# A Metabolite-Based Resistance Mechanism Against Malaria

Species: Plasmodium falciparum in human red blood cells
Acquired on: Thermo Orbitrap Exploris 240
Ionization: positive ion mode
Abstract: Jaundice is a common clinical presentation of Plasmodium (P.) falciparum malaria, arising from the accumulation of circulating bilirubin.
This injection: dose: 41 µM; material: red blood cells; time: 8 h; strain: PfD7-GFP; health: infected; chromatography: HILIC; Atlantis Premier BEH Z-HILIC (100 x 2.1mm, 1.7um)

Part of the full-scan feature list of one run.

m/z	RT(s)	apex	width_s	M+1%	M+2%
846.9971	1040	2.3e5	11	-	-
799.7348	1040	1.9e5	17	-	-
888.9393	1040	1.8e5	6	-	-
779.7907	1040	1.8e5	13	-	-
795.5789	1040	1.4e5	7	-	-
893.8172	1041	3.8e5	7	-	-
890.0574	1041	3.4e5	11	-	-
800.1030	1041	2.6e5	7	-	-
799.9435	1041	2.3e5	6	-	-
802.2606	1041	2.2e5	7	-	-
896.4648	1041	2.1e5	6	-	-
837.7746	1041	1.9e5	9	-	-
889.2913	1041	1.8e5	8	-	-
887.9388	1041	1.7e5	13	-	-
757.8007	1041	1.7e5	6	-	-
847.3281	1041	1.2e5	6	-	-
892.7621	1041	8.4e4	8	-	-
800.0488	1042	2.9e5	10	-	-
723.4776	1042	2.5e5	9	-	-
723.2875	1042	2.5e5	7	-	-
893.7583	1042	2.5e5	10	-	-
759.7019	1042	2.2e5	12	-	-
896.7018	1042	2.1e5	6	-	-
885.4067	1042	2.0e5	15	-	-
893.7031	1042	1.7e5	6	-	-
882.5200	1042	1.4e5	8	-	-
756.5998	1042	1.4e5	14	-	-
754.9992	1042	1.1e5	9	-	-
190.9789	1043	2.0e5	45	-	-
857.7681	1043	1.9e5	35	-	-
795.6288	1043	1.4e5	9	-	-
889.4101	1043	1.4e5	15	-	-
837.6652	1043	1.3e5	6	-	-
889.1137	1043	1.2e5	10	-	-
210.1096	1043	9.1e4	10	-	-
893.4696	1043	2.7e5	8	-	-
887.8800	1043	2.1e5	14	-	-
896.7572	1043	1.9e5	14	-	-
897.6414	1043	1.1e5	10	-	-
844.8290	1044	2.1e5	6	-	-
889.5265	1044	2.0e5	14	-	-
885.5209	1044	1.6e5	8	-	-
845.7176	1044	1.5e5	7	112	-
795.2095	1044	1.3e5	7	-	-
758.0521	1044	1.1e5	8	-	-
858.2807	1044	1.0e5	7	-	-
836.4349	1044	7.8e4	6	-	-
149.9525	1044	7.2e4	16	-	-
721.0969	1045	2.1e5	4	-	-
892.8193	1045	1.5e5	7	-	-
793.9970	1045	1.5e5	6	-	-
850.5022	1045	1.3e5	12	-	-
90.0911	1045	1.2e5	35	-	-
837.2722	1045	1.0e5	6	-	-
892.6995	1045	9.6e4	6	-	-
798.7881	1045	8.3e4	7	-	-
892.4679	1046	1.7e5	3	-	-
800.3646	1046	1.2e5	6	-	-
194.9747	1046	6.5e4	24	-	-
755.0486	1047	9.4e4	6	-	-
428.0360	1047	5.9e4	11	-	-
798.3149	1048	2.2e5	6	-	-
850.3365	1048	1.2e5	9	-	-
838.3315	1048	1.1e5	6	-	-
800.3122	1048	9.2e4	10	-	-
146.1649	1048	8.1e4	12	-	-
795.6825	1048	8.0e4	6	-	-
128.0704	1048	7.1e4	42	-	-
848.3270	1048	7.0e4	8	-	-
798.5783	1049	1.4e5	6	-	-
374.3007	1049	8.6e4	34	-	-
210.1961	1050	6.7e4	70	-	-
840.2208	1051	1.0e5	4	-	-
112.0948	1051	7.8e4	44	-	-
117.1384	1051	7.5e4	45	-	-
194.1172	1052	2.9e5	33	-	-
72.0806	1052	2.6e5	27	-	-
182.1648	1052	1.2e5	67	-	-
157.1332	1052	1.1e5	85	-	-
156.1492	1052	7.3e4	53	-	-
758.4496	1053	8.1e4	6	-	-
887.2912	1053	5.9e4	5	-	-
115.1228	1054	5.1e5	28	-	-
102.1275	1054	3.4e5	29	-	-
139.1227	1054	2.3e5	59	-	-
184.1805	1054	2.0e5	24	-	-
159.1489	1054	6.1e4	66	-	-
143.1540	1056	1.0e5	47	-	-
116.1067	1057	1.2e5	62	-	-
114.0660	1065	2.0e5	9	-	-
72.0806	1067	2.3e5	54	-	-
194.1172	1069	2.4e5	18	-	-
171.1489	1072	2.3e5	24	-	-
115.1227	1078	5.1e5	27	-	-
113.1071	1078	4.5e5	21	-	-
184.1804	1083	1.8e5	31	-	-
194.1171	1092	1.7e5	15	-	-
194.1172	1106	1.4e5	6	-	-
194.1171	1114	1.3e5	6	-	-
76.0391	1118	2.6e5	38	-	-
194.1171	1127	1.4e5	14	-	-
239.1485	1128	3.9e5	50	-	-
194.1171	1136	1.4e5	8	-	-
194.1171	1144	1.5e5	11	-	-
194.1171	1164	1.5e5	15	-	-
194.1171	1172	1.6e5	12	-	-
194.1171	1187	1.7e5	5	-	-
194.1171	1196	1.7e5	9	-	-
